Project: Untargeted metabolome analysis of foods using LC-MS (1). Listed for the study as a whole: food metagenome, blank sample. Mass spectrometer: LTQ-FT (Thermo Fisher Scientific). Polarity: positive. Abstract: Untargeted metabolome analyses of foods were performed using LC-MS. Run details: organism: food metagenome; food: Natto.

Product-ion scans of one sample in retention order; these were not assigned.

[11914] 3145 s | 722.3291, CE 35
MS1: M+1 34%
big peaks (above 50% of base peak)	461.1999 450.3179 460.2062
mid-size peaks (10-50%)	449.2734 263.1123 462.1844 416.1694 264.2450 274.0523 451.3398 558.3243 275.1284 415.0820
small peaks (below 10%)	417.1349

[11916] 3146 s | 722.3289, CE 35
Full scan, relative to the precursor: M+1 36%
big peaks (above 50% of base peak)	461.1224 450.2263 460.1605
mid-size peaks (10-50%)	449.2410 263.1375 264.1968 416.2319 274.1512 462.2831 558.2321 451.3235 705.2861
small peaks (below 10%)	415.1277 275.0834

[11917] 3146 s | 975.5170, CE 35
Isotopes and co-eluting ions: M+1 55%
big peaks (above 50% of base peak)	956.6782 899.0037 932.9212 931.1731 958.2464 910.2531
mid-size peaks (10-50%)	962.5774 845.1312 736.9573 802.7731 811.4909 636.3986 894.4327 857.5239

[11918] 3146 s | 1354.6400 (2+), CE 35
big peaks (above 50% of base peak)	1995.6306 1989.8593 1930.8749
mid-size peaks (10-50%)	1971.2019 1960.8107 1833.3116 1947.3855 1936.4811 1980.8190 1949.7322 1976.6530 1934.2390 1966.7274 1985.8837

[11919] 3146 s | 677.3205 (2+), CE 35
big peaks (above 50% of base peak)	511.2544
mid-size peaks (10-50%)	510.2942 483.2368 397.2242 545.3353 398.3148 512.3477 658.4734
small peaks (below 10%)	559.2972 601.1661 564.4781 546.3823 399.1966 284.0797

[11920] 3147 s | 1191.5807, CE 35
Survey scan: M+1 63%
big peaks (above 50% of base peak)	1153.6375 1011.9812 1139.3160 1125.3655 824.0794 1059.5714 1036.0042 1122.6870 974.9412 991.6855 1008.7617 856.6233
mid-size peaks (10-50%)	724.8080 1147.5649

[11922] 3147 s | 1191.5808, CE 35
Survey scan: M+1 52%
big peaks (above 50% of base peak)	987.6158 1108.5007 1117.5715 1119.9299 994.2134
mid-size peaks (10-50%)	1098.2588 838.7659 1164.1477 483.3823 1150.3959 1054.0435 611.2013 942.5206 969.2682

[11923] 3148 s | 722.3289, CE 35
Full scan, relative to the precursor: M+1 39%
big peaks (above 50% of base peak)	461.2037 450.2712
mid-size peaks (10-50%)	460.2305 449.3167 263.1623 462.1273 416.2209 558.2446 451.3571 274.0732 264.1876
small peaks (below 10%)	415.1830 275.1019 705.3419

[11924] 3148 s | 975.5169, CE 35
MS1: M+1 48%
big peaks (above 50% of base peak)	910.1673 958.6611 919.4828 898.3812 696.3498 601.5610
mid-size peaks (10-50%)	458.4066 830.4579 832.6516 793.2869 811.1266 714.0916 895.7235 900.6035

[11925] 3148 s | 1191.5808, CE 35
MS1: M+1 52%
big peaks (above 50% of base peak)	1030.6901 1130.5181
mid-size peaks (10-50%)	1065.1163 875.5872 654.5920 1078.6163 1154.6768 1126.2395 799.4722 954.8912 1054.6971 1183.4524 606.3633 912.7367

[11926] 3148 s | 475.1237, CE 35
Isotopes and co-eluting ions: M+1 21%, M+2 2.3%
big peaks (above 50% of base peak)	272.1605 271.0934

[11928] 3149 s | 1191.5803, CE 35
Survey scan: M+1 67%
big peaks (above 50% of base peak)	1045.2402 1154.5625 1056.7607 1092.2817 1054.8080 1133.7159 1043.5287
mid-size peaks (10-50%)	1076.7900 980.9036 780.5939 816.8275 1032.4937 715.9699 1111.2987

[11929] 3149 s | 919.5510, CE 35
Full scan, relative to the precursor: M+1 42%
big peaks (above 50% of base peak)	788.4443
mid-size peaks (10-50%)	675.3083 901.4335 576.2130
small peaks (below 10%)	760.4527 657.3497 770.4062 548.2636 717.4959 602.3608 743.3306 562.2098 494.3758 644.2505

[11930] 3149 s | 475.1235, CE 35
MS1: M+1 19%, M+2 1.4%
big peaks (above 50% of base peak)	272.0883 271.0840

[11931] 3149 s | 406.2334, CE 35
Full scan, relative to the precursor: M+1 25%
big peaks (above 50% of base peak)	223.0505
mid-size peaks (10-50%)	241.1516 388.2932 156.1513 195.0247
small peaks (below 10%)	167.1769 213.1654 360.3200

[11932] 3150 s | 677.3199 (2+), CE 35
big peaks (above 50% of base peak)	512.3416 511.3417 899.6616
mid-size peaks (10-50%)	659.3451 510.5092 894.1281 546.2958 562.0943 843.3688 601.4687 545.2812 398.2104 975.1965 617.4948

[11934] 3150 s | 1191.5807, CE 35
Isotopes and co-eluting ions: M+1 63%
big peaks (above 50% of base peak)	1178.4800 1110.0496 912.1479 975.6625 972.2744 1061.7993 1159.5439 1078.6582 930.1991 1129.3207 1103.8818
mid-size peaks (10-50%)	823.6124 1126.8721 759.6012

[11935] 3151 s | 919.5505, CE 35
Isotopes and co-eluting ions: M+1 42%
big peaks (above 50% of base peak)	788.4288 675.3702
mid-size peaks (10-50%)	901.4754 576.3432
small peaks (below 10%)	770.4690 717.4196 657.2537 742.5694 760.5360 562.4498 647.3700 607.3392 416.2478 602.2496

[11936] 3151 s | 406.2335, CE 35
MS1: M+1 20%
big peaks (above 50% of base peak)	223.0291
mid-size peaks (10-50%)	241.0560 388.2070 156.1372 194.9831
small peaks (below 10%)	166.9749 213.0402 360.2282

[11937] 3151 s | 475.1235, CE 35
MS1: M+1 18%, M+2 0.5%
big peaks (above 50% of base peak)	271.1042 272.0941

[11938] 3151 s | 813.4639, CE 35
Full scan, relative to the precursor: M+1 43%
big peaks (above 50% of base peak)	615.1534 457.3317
mid-size peaks (10-50%)	795.3775 682.0002 597.3442 439.3328 421.3921 610.2690 632.7828 690.7667 648.3233 350.9921 339.1030 647.3369

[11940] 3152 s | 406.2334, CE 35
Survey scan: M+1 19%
big peaks (above 50% of base peak)	223.0240
mid-size peaks (10-50%)	241.1462 388.1718 156.1112 195.0064
small peaks (below 10%)	167.1658 213.0502 360.3073

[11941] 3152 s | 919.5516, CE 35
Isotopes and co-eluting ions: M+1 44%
big peaks (above 50% of base peak)	788.3787 675.3367
mid-size peaks (10-50%)	901.3721 576.3554
small peaks (below 10%)	770.4312 760.4368 657.3647 717.4521 743.3482 647.4592 602.3995 607.2902 562.3131

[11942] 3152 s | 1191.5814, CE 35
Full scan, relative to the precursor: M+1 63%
big peaks (above 50% of base peak)	1153.2563 1104.3188 980.8311 1076.7820 1071.0420 903.0936
mid-size peaks (10-50%)	773.7946 1169.7222 1141.9539 974.4706 828.4916 1058.6096 963.9004 1062.2736

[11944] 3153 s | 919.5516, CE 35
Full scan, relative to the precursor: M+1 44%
big peaks (above 50% of base peak)	789.3819
mid-size peaks (10-50%)	676.4089 788.5419 675.2659 902.5340 577.3297 658.4796
small peaks (below 10%)	576.3472 761.4250 901.5184 771.3356 604.7615 657.5900 760.3278

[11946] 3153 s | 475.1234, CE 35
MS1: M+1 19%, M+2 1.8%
big peaks (above 50% of base peak)	271.0862

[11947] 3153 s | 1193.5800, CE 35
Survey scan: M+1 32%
big peaks (above 50% of base peak)	1050.5334 1054.8044 1076.4271 1155.1414 1046.4579 1073.2959 1179.2307 950.0496 943.2285 715.2812 1078.7585 995.2150 981.7120
mid-size peaks (10-50%)	730.0563

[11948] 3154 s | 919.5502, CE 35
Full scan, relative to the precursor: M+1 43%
big peaks (above 50% of base peak)	789.4000
mid-size peaks (10-50%)	676.4496 788.4935 675.3439 902.4429
small peaks (below 10%)	771.4471 761.4884 576.2337 658.4024 901.2738 577.3065 648.1837 657.5397 647.2788

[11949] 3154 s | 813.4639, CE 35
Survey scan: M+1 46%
big peaks (above 50% of base peak)	591.7241 796.9722 749.0644
mid-size peaks (10-50%)	609.1619 794.6424 560.3019 615.4435 687.3784 776.2591 421.2928 680.2842 641.7748 738.0117 753.4843

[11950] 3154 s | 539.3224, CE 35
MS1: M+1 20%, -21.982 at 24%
big peaks (above 50% of base peak)	374.0857 313.1734
mid-size peaks (10-50%)	279.2050 261.1416 329.1401 521.2033 227.0956 408.2484
small peaks (below 10%)	493.3398 495.3941 358.0644 363.2043 452.3240 522.4377

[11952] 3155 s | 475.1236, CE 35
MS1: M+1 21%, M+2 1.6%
big peaks (above 50% of base peak)	271.0737

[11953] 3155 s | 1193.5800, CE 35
big peaks (above 50% of base peak)	1092.0199 1127.3353 1175.2406 1046.2134
mid-size peaks (10-50%)	1039.0967 958.1996 1023.6182 1061.4421 1100.4098 961.6807 766.4216 1106.5452 755.6542 1036.5579

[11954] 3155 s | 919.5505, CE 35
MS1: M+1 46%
big peaks (above 50% of base peak)	789.3920
mid-size peaks (10-50%)	676.4096 788.3458 675.3290 902.4763 658.2486
small peaks (below 10%)	771.3404 761.3768 576.4208 689.9180 495.1620 630.4125 631.4914 577.3896

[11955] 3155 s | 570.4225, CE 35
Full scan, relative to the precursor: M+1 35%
big peaks (above 50% of base peak)	439.2889
mid-size peaks (10-50%)	411.3561 326.1887 552.3073
small peaks (below 10%)	453.3433 227.1253 524.3523 358.1543 340.2189 213.1479 281.2009

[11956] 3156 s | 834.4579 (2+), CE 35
big peaks (above 50% of base peak)	777.1514 1269.7449 1002.6374
mid-size peaks (10-50%)	763.0709 666.3726 684.2058 702.3568 1270.8478 1276.6493 703.4723 399.2443 1003.5921 516.3488 284.1359

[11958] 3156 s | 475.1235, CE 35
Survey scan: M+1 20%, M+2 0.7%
big peaks (above 50% of base peak)	271.0858

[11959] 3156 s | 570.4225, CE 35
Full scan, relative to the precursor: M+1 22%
big peaks (above 50% of base peak)	439.1780
mid-size peaks (10-50%)	411.3177 326.1039 552.3354
small peaks (below 10%)	340.2292 453.2856 358.1663 227.0763 213.0945 524.4938 281.1438 394.2148 529.1637

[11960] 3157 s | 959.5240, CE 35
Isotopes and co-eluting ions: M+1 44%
big peaks (above 50% of base peak)	773.6016
mid-size peaks (10-50%)	772.6774 939.3726 943.5983 660.6307 828.5002 510.8886 843.9080 845.6671 941.7734 899.7015 846.5772 505.1251 499.2148

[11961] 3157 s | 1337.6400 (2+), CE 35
big peaks (above 50% of base peak)	1948.0670
mid-size peaks (10-50%)	1998.3860 1874.7992 1872.0939 1969.0992 1976.3494 1994.4098 1981.9320 1996.2120
small peaks (below 10%)	1971.4734 1879.8972 1966.8273 1965.2317 1946.8639

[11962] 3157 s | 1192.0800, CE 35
big peaks (above 50% of base peak)	893.4420 1146.3407 1033.3008
mid-size peaks (10-50%)	1045.7883 963.4839 1174.1362 351.0508 1156.7502 943.6884 1108.3600 1038.1279 869.3593 1040.6052 672.5187

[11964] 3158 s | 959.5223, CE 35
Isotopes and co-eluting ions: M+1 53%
big peaks (above 50% of base peak)	844.5724 772.4966 773.4931
mid-size peaks (10-50%)	719.9144 587.3574 845.3712 941.5318 880.8492 923.3146 909.4918 931.8071 659.2949 614.8779 452.4229

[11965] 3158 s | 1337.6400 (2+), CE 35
big peaks (above 50% of base peak)	1997.1506 1989.9039
mid-size peaks (10-50%)	1977.8905 1949.5846 1970.6833 1836.9758 1947.1315 1818.0222 1969.9149 1942.3615
small peaks (below 10%)	1957.8375 1963.7292 1967.4163 1959.1088

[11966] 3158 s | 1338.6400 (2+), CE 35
big peaks (above 50% of base peak)	1983.3087 1960.1844 1952.1824
mid-size peaks (10-50%)	1938.0061 1985.2765 1922.3186 1967.4020 1734.7533 1985.9469 1924.6478 1988.7335 1821.3303 1918.9108 1880.2916

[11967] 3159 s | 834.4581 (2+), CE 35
big peaks (above 50% of base peak)	1269.7278 777.1386 1002.5809
mid-size peaks (10-50%)	666.4166 684.0167 763.0422 702.5667 284.1363 1276.7697
small peaks (below 10%)	712.5539 399.2847 792.4812 639.0421 815.7466

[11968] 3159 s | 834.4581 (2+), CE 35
big peaks (above 50% of base peak)	777.1629 1269.7673
mid-size peaks (10-50%)	1002.6238 1270.7996 666.4268 1003.5984 763.2199 399.3055 1276.8495
small peaks (below 10%)	1277.9830 684.2334 284.0071 654.9199 703.4376

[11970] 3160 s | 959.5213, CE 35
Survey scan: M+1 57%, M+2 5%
big peaks (above 50% of base peak)	774.5020 893.4290 827.5351 941.6980 790.7650 497.4136 886.8329 729.2992 757.2047 615.1716
mid-size peaks (10-50%)	948.4019 883.1791 863.7480 832.2392

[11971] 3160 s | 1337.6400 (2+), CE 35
big peaks (above 50% of base peak)	1979.7086 1964.6150
mid-size peaks (10-50%)	1844.5057 1938.3732 1913.9612 1987.8978 1922.8698 1901.2379 1968.1483 1946.9119 1906.7301 1997.6721 1994.9855 1889.5916

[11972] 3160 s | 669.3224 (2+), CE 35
big peaks (above 50% of base peak)	538.2971
mid-size peaks (10-50%)	503.2397 537.2271 390.1047 651.3607 603.7636 439.1468 425.2522 504.2016 552.4206 510.2513
small peaks (below 10%)	650.4763 509.1212 475.1537

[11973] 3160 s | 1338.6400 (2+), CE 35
big peaks (above 50% of base peak)	1969.0311
mid-size peaks (10-50%)	1984.3752 1971.1932 1994.2273 1990.9750 1869.2677 1891.5277 1966.1858 1909.8395 1995.6727 1900.6947 1093.5425 1932.7712
small peaks (below 10%)	1907.4260

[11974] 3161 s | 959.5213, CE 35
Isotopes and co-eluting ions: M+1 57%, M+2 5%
big peaks (above 50% of base peak)	756.4119 905.0075 941.7557 888.7582 873.0099 849.3862 897.3179
mid-size peaks (10-50%)	798.6023 896.1209 841.4031 716.2094 643.2967 528.3616 821.4810

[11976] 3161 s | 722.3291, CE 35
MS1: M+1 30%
big peaks (above 50% of base peak)	460.1855 449.2451
mid-size peaks (10-50%)	263.1754 415.3246 274.1511 557.3612
small peaks (below 10%)	432.3647 343.1906 704.6297 703.9532 556.2255 246.1972 442.2686 572.2396

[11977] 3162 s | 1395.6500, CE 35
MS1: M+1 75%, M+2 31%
big peaks (above 50% of base peak)	1111.3712 969.9612 1013.7306 1350.9419 1379.0120 1195.1691
mid-size peaks (10-50%)	685.5410 1376.9944 1160.3440 571.5687 893.4286 1291.6157 581.4501 946.7588

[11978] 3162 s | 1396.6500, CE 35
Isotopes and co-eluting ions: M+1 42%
big peaks (above 50% of base peak)	1377.6858 1363.9785 590.1788 758.1640
mid-size peaks (10-50%)	1184.0490 1203.5068 1358.1779 1183.4426 1112.6428 481.2568 1318.7020 1172.7700 1119.0134 930.6870

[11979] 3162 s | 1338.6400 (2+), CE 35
big peaks (above 50% of base peak)	1993.0736 1959.5028 1977.5052
mid-size peaks (10-50%)	1996.0250 1908.1808 1856.7579 1956.5878 1915.9412 1909.9196 1991.9747 1768.8337 1939.6962
small peaks (below 10%)	1975.1600 1938.7406

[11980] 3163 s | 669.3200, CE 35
big peaks (above 50% of base peak)	538.3002
mid-size peaks (10-50%)	503.2322 439.1371 651.3893 537.4908 552.4617 390.1797 425.1377 475.2371
small peaks (below 10%)	504.2477 603.7788 650.3033 510.2533 326.1658

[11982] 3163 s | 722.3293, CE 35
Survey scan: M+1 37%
big peaks (above 50% of base peak)	460.1427 449.2141
mid-size peaks (10-50%)	263.1348 415.1844 274.0743 557.2385
small peaks (below 10%)	432.3301 704.3695 343.0215 572.4601 442.3948 556.2653 606.1250

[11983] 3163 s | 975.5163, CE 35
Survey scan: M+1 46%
big peaks (above 50% of base peak)	615.4542 957.4268 843.9124 829.4805 931.6226 457.3316 439.3103 813.2053 716.4731 632.9551 888.5329
mid-size peaks (10-50%)	810.3890 597.4766 828.4637

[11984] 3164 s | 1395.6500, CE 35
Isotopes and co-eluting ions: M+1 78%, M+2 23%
big peaks (above 50% of base peak)	1082.5811
mid-size peaks (10-50%)	1111.5024 1133.7856 1114.4456 1077.7488 738.3784 969.3683 1209.0337 1212.8385 1249.0201 557.2603 441.3555 1189.5356 899.1809

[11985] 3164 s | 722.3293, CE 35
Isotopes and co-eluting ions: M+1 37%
big peaks (above 50% of base peak)	460.1823 449.2794
mid-size peaks (10-50%)	263.1989 415.1829 461.2585 274.0355 557.2909
small peaks (below 10%)	450.3530 704.4180 432.2216 343.1406 416.2512

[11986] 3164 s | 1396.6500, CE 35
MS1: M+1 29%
big peaks (above 50% of base peak)	1065.5763 1128.0884 1009.8098 1204.4097
mid-size peaks (10-50%)	1290.2054 1364.2554 1180.0579 1170.2122 1261.9796 895.1443 963.8278 1139.1182 1274.2003 1313.5374

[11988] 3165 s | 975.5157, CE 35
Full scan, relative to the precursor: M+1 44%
big peaks (above 50% of base peak)	828.4579 715.6877
mid-size peaks (10-50%)	792.3797 957.8459 844.3368 853.2256 947.5096 651.2936 917.1516 505.2741 861.6686 627.2009 954.1841 829.7910

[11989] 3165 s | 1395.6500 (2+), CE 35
big peaks (above 50% of base peak)	1969.5570 1995.4802 1974.4491
mid-size peaks (10-50%)	1989.7299 1914.6478
small peaks (below 10%)	1971.3744 1913.9884 1962.7566 1939.2278 1866.9260 1991.8221 1896.1561 1970.6346 1978.5994

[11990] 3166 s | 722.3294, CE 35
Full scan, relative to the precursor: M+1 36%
big peaks (above 50% of base peak)	460.1764 449.2323
mid-size peaks (10-50%)	263.1945 415.1548 274.0624
small peaks (below 10%)	557.3361 343.2022 556.2563 704.3245 432.2505 572.2646 606.4148 442.3134 573.1869

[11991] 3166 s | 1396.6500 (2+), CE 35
big peaks (above 50% of base peak)	1991.8527
mid-size peaks (10-50%)	1980.4960 1888.6067 1925.4055 1996.0848 1955.2216 1985.1168 1953.0753 1973.3733 1990.1112
small peaks (below 10%)	1950.4838 1926.5275 1924.0460 1974.0897

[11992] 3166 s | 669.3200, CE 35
big peaks (above 50% of base peak)	538.3423
mid-size peaks (10-50%)	503.2396 439.2362 425.3452 537.4547 651.4687 390.1223 552.2996 510.3618
small peaks (below 10%)	475.2195 504.1783 650.3027 411.2910 326.1690

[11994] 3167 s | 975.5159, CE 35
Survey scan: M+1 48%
big peaks (above 50% of base peak)	828.5258 844.6124 715.2216 810.4852
mid-size peaks (10-50%)	843.4069 845.5208 785.5247 913.5687 853.0328 885.5313 730.8703 922.4669 902.9405 790.3478

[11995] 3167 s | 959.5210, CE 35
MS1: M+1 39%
big peaks (above 50% of base peak)	844.7003 934.3608 916.5668 794.6042
mid-size peaks (10-50%)	811.4760 702.2478 774.3991 872.1603 780.9229 829.4599 788.7972 918.3240 778.2386 663.9897

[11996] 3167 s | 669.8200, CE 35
big peaks (above 50% of base peak)	538.2733
mid-size peaks (10-50%)	439.2167 651.4291 552.2285 425.3060
small peaks (below 10%)	510.2415 603.7427 326.1609 411.2838

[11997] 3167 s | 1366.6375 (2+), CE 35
big peaks (above 50% of base peak)	1971.4235 1924.9246 1987.5203 1867.1012 1978.6853 1878.4952
mid-size peaks (10-50%)	1991.8473 1931.7346 1998.5002 1981.5021 1858.9008 1968.0375 1922.1229 1984.1737

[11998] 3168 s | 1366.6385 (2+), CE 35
big peaks (above 50% of base peak)	1940.7362 1998.7977 1995.7610 1870.5983 1943.7899 1992.4193
mid-size peaks (10-50%)	1981.2677 1937.1448 1827.9714 1934.3157 1949.9631 1996.3635 1813.0812 1928.9440

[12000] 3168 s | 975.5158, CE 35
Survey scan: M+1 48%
big peaks (above 50% of base peak)	909.5153 717.7914 778.4018 958.3938 885.6880 870.7373 861.9628 811.3319 643.4615 633.5478 768.9641
mid-size peaks (10-50%)	846.7187 330.2448 930.4922

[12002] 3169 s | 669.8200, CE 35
big peaks (above 50% of base peak)	538.3046
mid-size peaks (10-50%)	439.2664 425.3651 651.4343 552.3134
small peaks (below 10%)	510.3656 604.0869 326.1447 424.7521 504.3481 411.3041 344.2075

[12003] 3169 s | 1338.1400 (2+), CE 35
big peaks (above 50% of base peak)	1994.1573 1971.5699
mid-size peaks (10-50%)	1985.4557 1999.4083 1934.4994 1952.1453 1962.3983 1949.6014 1973.4354 1984.0623 1879.5101 1931.4968 1811.2450
small peaks (below 10%)	1863.4490

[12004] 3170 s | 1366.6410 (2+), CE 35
big peaks (above 50% of base peak)	1985.8224 1984.8463 1961.8517
mid-size peaks (10-50%)	1973.5691 1987.5427 1983.2191 1993.6945 1952.9330 1940.4283 1981.8479 1926.5530 1994.7522 1941.1018
small peaks (below 10%)	1997.3440

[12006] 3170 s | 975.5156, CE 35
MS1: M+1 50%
big peaks (above 50% of base peak)	950.3118 601.4184 731.5679 932.9283 949.3895 846.4562 818.3770
mid-size peaks (10-50%)	811.5099 910.5756 905.9363 555.1964 744.9049 791.3400 831.5649

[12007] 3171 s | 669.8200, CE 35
big peaks (above 50% of base peak)	538.2661
mid-size peaks (10-50%)	439.1973 425.1891 651.5007 552.3386
small peaks (below 10%)	510.3427 326.1228 411.3382 603.7920 504.3973 493.1420

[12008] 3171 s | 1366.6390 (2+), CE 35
big peaks (above 50% of base peak)	1999.5046 1959.8284
mid-size peaks (10-50%)	1989.9392 1903.1335 1988.4467 1817.6530
small peaks (below 10%)	1986.9856 1922.4135 1890.3541 1910.7078 1788.0452 1979.0247 1985.5701 1859.7327

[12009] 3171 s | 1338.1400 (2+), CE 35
big peaks (above 50% of base peak)	1966.0573
mid-size peaks (10-50%)	1954.3893 1950.8702 1988.3698
small peaks (below 10%)	1997.9504 1969.0167 1961.6486 1934.6913 1991.2999 1975.4031 1956.0878 1861.8298 1800.7628 1782.1454

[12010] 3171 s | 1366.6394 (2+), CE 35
big peaks (above 50% of base peak)	1966.6731
mid-size peaks (10-50%)	1978.1305 1991.3197 1986.7794 1956.4955 1904.6672 1979.7657 1997.6917
small peaks (below 10%)	1891.5458 1996.8787 1948.7219 1996.0564 1939.0436 1993.7726

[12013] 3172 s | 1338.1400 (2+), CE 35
big peaks (above 50% of base peak)	1964.6630
mid-size peaks (10-50%)	1980.6521 1979.7914 1952.3674 1997.0833 1946.1306 1981.5291 1960.7063 1924.1746 1939.3964 1967.1746 1863.9462 1923.3632 1998.8187

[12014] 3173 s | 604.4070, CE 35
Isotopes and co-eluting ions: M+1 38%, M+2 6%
big peaks (above 50% of base peak)	439.1887 473.1458
mid-size peaks (10-50%)	326.0978 586.2753 411.2376 445.2533 340.1285 360.2872 487.2719 378.3607
small peaks (below 10%)	227.1359 261.1607 459.1115 392.1860

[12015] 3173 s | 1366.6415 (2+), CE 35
big peaks (above 50% of base peak)	1990.8595 1994.4220
mid-size peaks (10-50%)	1964.0145 1881.4037 1951.1549 1974.3176 1989.5002
small peaks (below 10%)	1992.2589 1883.6466 1987.4601 1973.4636 1993.6107 1860.4603 1962.9993

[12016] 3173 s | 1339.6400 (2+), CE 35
big peaks (above 50% of base peak)	1992.4664
mid-size peaks (10-50%)	1933.7208 1857.0853 1950.6301 1979.1018 1989.4602 1983.0833 1902.1819 1947.4602
small peaks (below 10%)	1949.1198 1924.5802 1866.9257 1987.1918 1995.8944

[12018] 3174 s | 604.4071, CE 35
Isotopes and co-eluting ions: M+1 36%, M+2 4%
big peaks (above 50% of base peak)	439.2274 473.2077
mid-size peaks (10-50%)	586.4200 326.1144 411.3590 445.3210 360.2046 487.2072 340.1146 227.0921 378.2787
small peaks (below 10%)	261.0706 374.1300 558.2819

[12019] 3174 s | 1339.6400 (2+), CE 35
big peaks (above 50% of base peak)	1815.3375 1892.1742 1928.3683
mid-size peaks (10-50%)	1998.0275 1996.9598 1931.1986 1946.2592 1951.6511 1873.7507 1945.3728 1968.6378 1858.0526 1935.9816 1924.1125

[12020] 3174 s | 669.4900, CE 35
big peaks (above 50% of base peak)	538.2868
mid-size peaks (10-50%)	425.2121 552.3510 651.5624 439.1618
small peaks (below 10%)	510.3877 326.1177 411.2695 603.6120 650.7704 503.6993 509.7001 623.4422 633.5899

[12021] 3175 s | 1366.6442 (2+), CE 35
big peaks (above 50% of base peak)	1995.1793
mid-size peaks (10-50%)	1987.9152 1985.7579 1956.3585 1953.8781 1961.7375 1975.0271
small peaks (below 10%)	1966.7677 1874.8036 1898.4481 1996.1949 1883.0856 1992.3596 1942.9270

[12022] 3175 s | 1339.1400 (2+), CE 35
big peaks (above 50% of base peak)	1989.9371
mid-size peaks (10-50%)	1946.1068 1979.9275 1972.1805 1944.8014 1995.9812 1909.0834 1965.7787
small peaks (below 10%)	1924.7587 1962.2587 1980.6608 1977.6833 1998.0739 1960.2928

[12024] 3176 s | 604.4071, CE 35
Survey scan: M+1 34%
big peaks (above 50% of base peak)	439.1968 473.2432
mid-size peaks (10-50%)	326.1582 586.3359 411.2775 445.2874 487.2509 360.1761 340.2286
small peaks (below 10%)	378.2263 261.1434 227.0389 374.1000 213.0525

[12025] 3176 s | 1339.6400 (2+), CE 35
big peaks (above 50% of base peak)	1933.1261 1958.4554 1937.9500 1969.4241 1979.0204
mid-size peaks (10-50%)	1970.5038 1993.1106 1942.9860 1891.5665 1988.7128 1900.8307 1871.9264 1949.6674 1903.4578

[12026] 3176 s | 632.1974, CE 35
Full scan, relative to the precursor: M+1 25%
big peaks (above 50% of base peak)	271.1399 614.1708 326.0356
mid-size peaks (10-50%)	362.1409 200.0902 596.1033 344.0826 313.1749 613.3887 379.1810
small peaks (below 10%)	586.2885 619.9207 255.1124 218.0653
